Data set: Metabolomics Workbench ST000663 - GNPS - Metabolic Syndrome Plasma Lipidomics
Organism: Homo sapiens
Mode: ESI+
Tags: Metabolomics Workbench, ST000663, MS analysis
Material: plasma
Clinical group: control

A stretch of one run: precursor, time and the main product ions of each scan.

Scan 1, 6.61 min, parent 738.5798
184.0737(20)
185.0765(9)
186.0810(7)
360.2880(11)
363.2758(3)
379.2773(1)
597.5040(4)
738.5795(100)

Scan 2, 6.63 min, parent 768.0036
184.0735(53)
185.0765(5)
625.5222(7)
626.5225(100)
758.5743(3)
760.5872(9)

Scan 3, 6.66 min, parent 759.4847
184.0729(100)
185.0765(15)

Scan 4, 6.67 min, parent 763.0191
124.9998(5)
184.0731(100)
185.0760(41)
186.0776(17)
760.1431(6)

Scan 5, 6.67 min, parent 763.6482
184.0731(100)
185.0761(40)
186.0773(30)
187.0805(4)
761.1378(4)

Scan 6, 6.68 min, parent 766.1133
184.0733(34)
185.0771(16)
186.0772(22)
187.0815(8)
580.5428(23)
581.5355(5)
624.4996(5)
625.5183(100)
760.5760(6)
763.5778(3)

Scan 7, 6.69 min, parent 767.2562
184.0734(25)
625.5176(100)
626.5222(42)
757.6259(3)
760.5842(11)

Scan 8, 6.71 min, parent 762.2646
124.9995(5)
184.0732(100)
185.0760(22)
759.1334(3)

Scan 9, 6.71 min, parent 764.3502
86.0960(3)
124.9982(6)
184.0722(100)
185.0756(39)
186.0768(34)
187.0802(4)
579.5378(9)
748.5820(4)
749.5872(6)
760.5754(8)
761.5703(7)
761.5958(8)
762.5861(6)

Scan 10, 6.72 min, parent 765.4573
125.0047(6)
184.0726(100)
185.0770(32)
186.0773(42)
187.0797(14)
579.5349(30)
579.5583(15)
580.5386(83)
580.5869(11)
762.6028(26)

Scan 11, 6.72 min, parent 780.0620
184.0733(26)
445.2642(3)
478.3190(13)
478.3403(5)
504.3400(21)
505.3513(4)
577.5187(12)
651.4395(7)
720.5214(4)
760.5682(9)
760.6004(19)
761.5901(18)
777.0530(3)
780.0638(100)

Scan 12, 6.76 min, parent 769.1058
124.9993(3)
184.0731(100)
627.5322(32)
760.5829(82)

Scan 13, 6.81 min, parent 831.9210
184.0728(46)
185.0763(3)
786.6010(9)
810.5981(96)
811.6014(100)

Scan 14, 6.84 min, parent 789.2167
124.9995(4)
184.0734(100)
185.0764(28)
186.0774(11)
786.0727(3)

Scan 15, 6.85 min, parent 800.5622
125.0037(15)
184.0740(100)
185.0735(13)
198.0868(21)
385.2776(22)
771.6126(27)
786.5839(21)
786.6037(14)
787.5797(14)
787.6047(10)
800.5539(62)

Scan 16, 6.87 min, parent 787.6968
86.0977(4)
125.0000(8)
184.0734(100)
184.9623(5)
185.0759(37)
525.3723(4)
785.0747(18)

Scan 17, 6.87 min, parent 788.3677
124.9993(5)
184.0731(100)
185.0759(19)

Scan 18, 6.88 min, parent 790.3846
184.0726(100)
185.0762(38)
186.0777(26)
187.0788(4)
774.6006(15)
775.6044(18)
776.6032(10)
786.6017(18)
787.6002(23)
788.6008(16)

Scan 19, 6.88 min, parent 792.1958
184.0728(6)
186.0737(3)
651.5319(100)

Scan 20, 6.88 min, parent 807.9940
184.0731(49)
185.0764(4)
786.5989(100)
787.6029(92)

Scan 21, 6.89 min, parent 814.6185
124.9990(1)
184.0729(17)
185.0767(5)
186.0773(3)
811.9986(1)
812.6230(1)
814.6178(100)

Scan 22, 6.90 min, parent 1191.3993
184.0725(6)
786.5990(100)
787.5994(13)
808.5823(4)
809.5858(3)
810.5968(49)
1191.3828(5)

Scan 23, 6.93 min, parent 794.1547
184.0725(9)
651.5332(7)
652.5353(100)
653.5443(5)
760.5822(4)
784.5838(4)
786.5977(7)

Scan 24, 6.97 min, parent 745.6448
184.0744(28)
185.0773(4)
603.5345(10)
604.5383(100)

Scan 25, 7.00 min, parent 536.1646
149.0436(10)
221.0852(8)
281.0490(72)
299.0619(28)
326.9675(23)
341.0199(8)
348.0588(3)
359.0288(8)
415.0226(9)
415.0498(19)
519.1401(34)
536.1671(100)

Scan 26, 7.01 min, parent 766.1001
184.0743(15)
580.5383(27)
603.5308(100)
604.5339(7)
604.5555(6)
624.5104(7)
624.5450(6)
627.5305(20)
628.5340(13)
629.5327(10)
744.5603(7)
745.5397(11)
745.5735(6)
746.5672(10)

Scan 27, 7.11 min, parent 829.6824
184.0735(28)
463.3255(1)
771.6094(4)
811.6296(2)
811.6730(2)
812.6102(22)
819.6051(1)
827.0157(1)
829.6751(100)

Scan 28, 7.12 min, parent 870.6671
184.0738(12)
812.6124(100)
870.6605(18)

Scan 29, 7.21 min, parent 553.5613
252.2690(6)
253.2728(5)
264.2686(62)
265.2722(66)
282.2796(8)
283.2826(9)
505.5161(4)
517.5173(11)
535.5284(100)

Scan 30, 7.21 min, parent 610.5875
59.0603(3)
59.0644(4)
311.2522(12)
312.2649(12)
313.2564(6)
313.2706(6)
337.2603(4)
338.2751(15)
339.2655(6)
574.4915(5)
575.4971(100)
593.4863(13)
610.5930(39)

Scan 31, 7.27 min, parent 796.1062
184.0743(81)
185.0760(3)
606.5652(3)
653.5522(8)
654.5521(100)
785.6528(39)
786.5793(5)
786.6075(7)
786.6526(13)
788.6162(59)
789.6202(18)

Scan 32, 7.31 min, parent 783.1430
124.9997(5)
184.0737(100)
253.2511(5)
296.2924(4)
579.5329(67)
641.5510(35)
760.5716(15)
760.5993(9)

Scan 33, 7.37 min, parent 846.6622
184.0738(31)
788.6136(100)

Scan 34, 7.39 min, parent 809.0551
184.0726(100)
185.0759(6)
580.5459(16)
624.5554(10)
625.5178(23)
625.5760(66)
626.5839(5)
646.6144(5)
667.5519(13)
667.6190(5)
721.5436(7)
748.5738(6)
749.5578(89)
788.6232(8)

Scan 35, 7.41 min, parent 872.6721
184.0727(23)
219.1737(5)
814.6302(100)
855.6119(3)

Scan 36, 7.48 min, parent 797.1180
124.9987(5)
184.0737(100)
612.5518(4)
612.5794(9)
613.5703(43)
655.5658(36)
656.5648(4)
736.5526(6)
737.5664(74)
788.6371(4)
797.1144(8)

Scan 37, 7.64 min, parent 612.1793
311.2606(6)
312.2601(7)
313.2729(14)
314.2784(23)
337.2746(14)
338.2714(17)
339.2920(9)
340.2945(7)
355.0683(11)
357.0625(5)
357.0828(3)
576.5052(100)
594.5221(3)
612.1809(29)

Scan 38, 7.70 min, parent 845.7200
184.0733(23)
666.6279(3)
787.6654(100)
845.7159(15)

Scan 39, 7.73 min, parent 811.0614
184.0730(18)
626.5825(10)
627.5871(56)
750.5760(8)
751.5772(100)

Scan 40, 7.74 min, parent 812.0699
125.0006(4)
184.0727(100)
626.5854(13)
627.5849(12)
628.5888(30)
631.6116(4)
652.5923(12)
750.5709(19)
751.5786(12)
752.5817(43)
776.5820(18)
776.6227(4)
787.6688(47)
809.6398(72)

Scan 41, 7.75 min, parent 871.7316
184.0727(18)
813.6808(100)
871.7357(11)

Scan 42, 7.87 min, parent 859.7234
184.0760(23)
758.5803(3)
801.6372(16)
801.6765(100)
814.6769(3)

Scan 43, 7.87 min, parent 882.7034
184.0748(19)
822.5631(7)
824.6495(100)

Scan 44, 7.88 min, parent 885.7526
184.0735(17)
827.6920(100)
885.7446(9)

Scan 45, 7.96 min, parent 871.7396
184.0736(20)
811.6556(3)
813.6085(4)
813.6810(100)

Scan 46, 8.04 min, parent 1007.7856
413.2650(76)
617.5091(100)
710.1006(3)
1007.7858(54)

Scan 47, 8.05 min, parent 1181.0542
313.2727(19)
339.2923(22)
369.3540(10)
551.4984(67)
569.4315(12)
577.5170(95)
585.5182(7)
586.5417(25)
612.5569(100)
638.5760(9)
639.5673(10)
790.6294(12)
802.6933(12)
1181.0369(36)

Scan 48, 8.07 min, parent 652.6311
59.0634(20)
337.2734(16)
339.2921(64)
355.2828(19)
355.3207(34)
379.2812(13)
557.4706(10)
575.4930(15)
603.5208(29)
603.5395(17)
617.5237(15)
617.5499(56)
634.6085(19)
652.6235(100)

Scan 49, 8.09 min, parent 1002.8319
149.0241(15)
167.0349(4)
261.1490(4)
279.1566(7)
313.2756(7)
339.2896(10)
391.2834(100)
577.5179(78)
595.5256(5)
612.5512(42)
1002.8324(18)

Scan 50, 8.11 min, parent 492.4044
60.0839(3)
102.1284(100)
251.0503(16)
251.0629(4)
307.1029(11)
307.1156(14)
325.1237(5)
363.1684(33)
363.1834(18)
411.0982(6)
419.2298(33)
419.2444(10)
475.3040(59)

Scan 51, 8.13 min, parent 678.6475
59.0631(12)
197.0833(3)
379.2856(7)
489.4036(3)
563.5266(3)
580.5302(5)
643.5198(9)
643.5815(2)
660.6100(2)
660.6350(4)
661.4718(7)
661.5110(5)
661.5399(7)
678.6489(100)

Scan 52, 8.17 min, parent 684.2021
73.0475(1)
221.0837(4)
225.0449(2)
266.9984(2)
281.0498(6)
295.1006(2)
324.9918(2)
341.0204(21)
355.0703(14)
359.0241(5)
400.9858(2)
429.0874(30)
445.1134(1)
684.1990(100)

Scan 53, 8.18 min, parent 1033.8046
413.2637(33)
643.5236(100)
1033.8033(39)

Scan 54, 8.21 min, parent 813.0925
184.0734(100)
185.0836(5)
282.2798(6)
618.6275(4)
627.5404(4)
632.6188(3)
632.6479(4)
650.6305(13)
783.0162(4)
809.6644(9)

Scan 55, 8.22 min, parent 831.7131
184.0726(13)
185.0759(3)
186.0895(2)
632.6348(2)
633.6284(3)
650.6470(5)
651.6498(20)
668.6480(3)
668.6714(2)
669.6578(30)
773.6475(2)
813.6836(6)
824.6561(1)
831.7039(100)

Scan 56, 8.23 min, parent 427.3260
93.0729(2)
162.9484(6)
180.9521(1)
240.0411(3)
264.2717(4)
418.3221(25)
427.3281(100)

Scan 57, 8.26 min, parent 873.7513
184.0730(16)
815.6981(100)
873.7499(11)

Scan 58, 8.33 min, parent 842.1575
184.0733(100)
782.6312(4)
783.5571(4)
823.7091(6)

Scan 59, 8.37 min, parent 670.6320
59.0630(11)
257.2312(5)
279.1135(25)
280.0995(11)
348.2906(4)
369.3508(100)
606.6270(27)
652.6212(3)
653.5923(4)

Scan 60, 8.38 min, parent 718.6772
59.0640(17)
184.0761(31)
333.2047(6)
339.2967(6)
340.2879(6)
353.2214(8)
369.3464(21)
577.5171(25)
625.5596(8)
654.6102(5)
683.5970(13)
683.6198(11)
716.3204(11)
718.6808(100)

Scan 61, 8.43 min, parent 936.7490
184.0744(8)
391.2751(3)
599.4913(4)
851.6957(8)
851.7258(5)
863.5364(28)
876.5345(4)
878.6930(100)
883.7856(8)
919.5798(4)
919.6124(4)
919.7731(4)

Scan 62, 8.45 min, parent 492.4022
60.0895(3)
102.1279(100)
251.0400(4)
307.1225(7)
363.1638(14)
363.1795(5)
419.2293(12)
475.2708(5)
475.2954(26)
492.4068(25)

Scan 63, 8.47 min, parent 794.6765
184.0733(12)
264.2682(6)
477.3839(6)
494.3907(6)
495.3697(10)
495.4059(2)
496.4122(2)
521.3759(5)
577.5048(5)
632.6356(2)
653.5566(3)
759.6169(2)
777.6341(4)
794.6775(100)

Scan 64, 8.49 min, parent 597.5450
579.5363(100)
597.5422(41)

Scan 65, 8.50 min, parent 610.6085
252.2597(3)
256.2610(8)
339.2908(8)
355.0698(20)
369.3554(12)
400.9893(14)
574.5901(2)
592.5868(27)
592.6024(69)
610.6016(100)

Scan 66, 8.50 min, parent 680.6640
59.0629(16)
264.2715(2)
381.2990(3)
383.3172(2)
409.3232(2)
439.2069(2)
495.2628(7)
551.3257(8)
575.5037(2)
604.5992(4)
607.3890(12)
662.6395(2)
663.4483(40)
680.6618(100)

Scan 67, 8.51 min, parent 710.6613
88.1131(100)
89.1184(16)
495.2710(8)
604.6013(35)
605.6019(33)
605.6284(22)
623.6334(22)
644.5992(9)
662.5082(14)
669.2311(37)
692.5535(47)
692.6650(19)
693.5152(28)
710.6680(76)

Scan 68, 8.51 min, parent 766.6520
119.0272(2)
184.0757(2)
265.2542(4)
467.3739(28)
493.3499(2)
493.3870(48)
551.4819(2)
577.5146(32)
580.5263(2)
706.5767(2)
706.6302(2)
749.5516(2)
766.6495(100)

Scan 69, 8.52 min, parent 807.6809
59.0631(7)
184.0731(21)
185.0824(10)
430.3350(8)
449.3547(8)
508.3993(14)
687.5277(7)
747.5097(12)
747.5432(7)
747.5848(48)
747.6063(9)
772.4515(16)
790.6639(9)
807.6771(100)

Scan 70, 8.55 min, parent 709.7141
59.0628(3)
88.1130(39)
236.2425(2)
264.2698(4)
264.2827(5)
594.5239(1)
604.5984(37)
622.5896(5)
622.6138(9)
674.6288(2)
709.7165(100)

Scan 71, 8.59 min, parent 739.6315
59.0639(9)
88.1150(1)
161.1306(1)
248.2456(1)
282.2790(4)
369.3505(10)
370.3549(11)
679.3549(3)
739.6260(100)

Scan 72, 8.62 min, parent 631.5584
250.2478(16)
251.2635(18)
262.2524(100)
263.2561(54)
263.2775(8)
264.2650(18)
265.2634(20)
280.2676(12)
340.3729(12)
368.4012(7)
613.5892(6)
613.5996(13)
613.6188(19)
631.5561(54)

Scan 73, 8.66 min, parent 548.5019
107.0510(19)
149.0599(56)
167.0695(29)
219.1752(4)
419.3463(90)
451.3555(3)
468.3805(3)
468.3970(13)
475.4156(100)
531.3801(13)
531.4069(24)

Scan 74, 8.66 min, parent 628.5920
165.0976(3)
327.2864(9)
341.3088(12)
355.0657(6)
371.0956(3)
383.3187(3)
445.1161(3)
593.5459(77)
593.5988(4)
610.6177(3)
628.5973(100)

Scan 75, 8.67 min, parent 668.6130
264.2681(7)
282.2772(7)
297.2759(13)
300.2868(7)
318.2993(3)
339.2861(16)
369.3354(23)
412.3746(8)
632.6273(14)
632.6597(7)
633.5791(100)
650.6393(87)
651.5877(5)
666.5656(5)

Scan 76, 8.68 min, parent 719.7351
88.1126(51)
329.1836(3)
604.5229(5)
614.6245(9)
632.6185(11)
632.6389(22)
651.6328(16)
702.5005(8)
702.5847(5)
719.7330(100)

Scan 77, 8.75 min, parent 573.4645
59.0638(82)
182.2054(33)
183.1649(12)
191.0616(29)
195.0263(17)
209.0771(22)
415.2762(12)
425.1080(19)
538.3331(21)
573.4561(100)

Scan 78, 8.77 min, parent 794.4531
59.0698(5)
184.0745(13)
371.0427(22)
418.3356(6)
478.3060(9)
495.4136(41)
521.4110(19)
577.5087(17)
734.6013(100)
777.4457(27)
777.4767(59)
794.4505(63)

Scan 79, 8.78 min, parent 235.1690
57.0720(2)
161.0569(5)
166.9533(3)
179.1073(23)
235.1674(100)

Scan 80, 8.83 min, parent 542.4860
89.0633(11)
114.1297(8)
133.0886(4)
165.0901(100)
225.0100(11)
241.0036(45)
429.3720(32)
525.3869(39)
542.4914(76)

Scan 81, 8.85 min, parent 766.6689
88.1140(18)
102.1274(4)
184.0745(11)
338.2190(3)
581.5296(6)
581.5541(7)
625.5065(5)
648.5425(4)
651.5435(4)
684.6256(3)
707.4888(4)
731.5140(3)
749.5110(3)
766.6684(100)

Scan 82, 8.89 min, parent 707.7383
88.1131(47)
279.2792(7)
338.2752(9)
369.3464(14)
524.4749(7)
621.6517(10)
639.6456(22)
671.6047(9)
672.6047(36)
672.6348(10)
690.5618(7)
690.6201(8)
690.7246(12)
707.7374(100)

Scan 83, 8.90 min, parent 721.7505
88.1135(30)
313.1432(13)
369.3486(14)
370.3510(19)
392.2815(11)
451.2189(11)
580.5390(41)
606.5459(19)
634.6555(14)
635.6552(16)
658.6406(12)
658.6614(12)
703.6917(16)
721.7481(100)

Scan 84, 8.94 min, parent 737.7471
88.1135(36)
264.2671(5)
614.6201(3)
632.6320(27)
650.6412(10)
737.7456(100)

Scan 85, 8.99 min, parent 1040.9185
264.2687(7)
614.6241(8)
632.6329(100)
650.6395(51)
1040.9131(4)

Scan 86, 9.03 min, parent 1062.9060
184.0706(8)
308.2933(11)
310.3128(8)
311.3194(5)
336.3239(4)
413.2677(11)
638.5613(5)
671.6695(8)
672.6243(100)
1002.7772(5)
1003.7268(7)
1045.8387(43)
1045.8649(10)
1062.9115(43)

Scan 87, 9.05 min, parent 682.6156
278.2873(18)
367.3288(13)
367.3418(26)
369.3548(13)
383.3339(11)
385.3469(41)
497.2716(17)
523.4774(12)
609.3860(10)
647.6013(10)
664.6580(16)
665.4521(41)
665.4781(12)
682.6194(100)

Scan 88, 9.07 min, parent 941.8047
184.0739(14)
603.5329(1)
668.4733(1)
685.5636(3)
837.5959(1)
854.6823(1)
881.5713(3)
881.6122(1)
881.6508(1)
881.7303(1)
923.7758(2)
924.6855(1)
924.7349(1)
941.7957(100)

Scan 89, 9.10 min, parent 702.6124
184.0691(5)
341.0232(12)
355.0635(1)
369.3497(1)
371.0958(3)
429.0918(4)
445.1133(7)
591.0146(7)
684.6668(6)
685.5138(6)
686.6379(28)
702.6102(100)

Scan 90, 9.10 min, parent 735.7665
339.2883(6)
362.3181(7)
435.3445(6)
436.3501(7)
437.3587(14)
438.3670(16)
461.3577(11)
462.3705(11)
464.3789(7)
548.4825(13)
575.5008(28)
576.5075(100)
700.5970(20)
718.5897(6)

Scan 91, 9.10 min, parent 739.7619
88.1120(46)
437.3647(1)
459.3456(2)
461.3655(2)
597.4783(4)
597.5118(2)
634.6389(5)
634.6620(4)
652.6555(21)
652.7092(2)
666.6375(2)
704.5720(3)
739.7643(100)
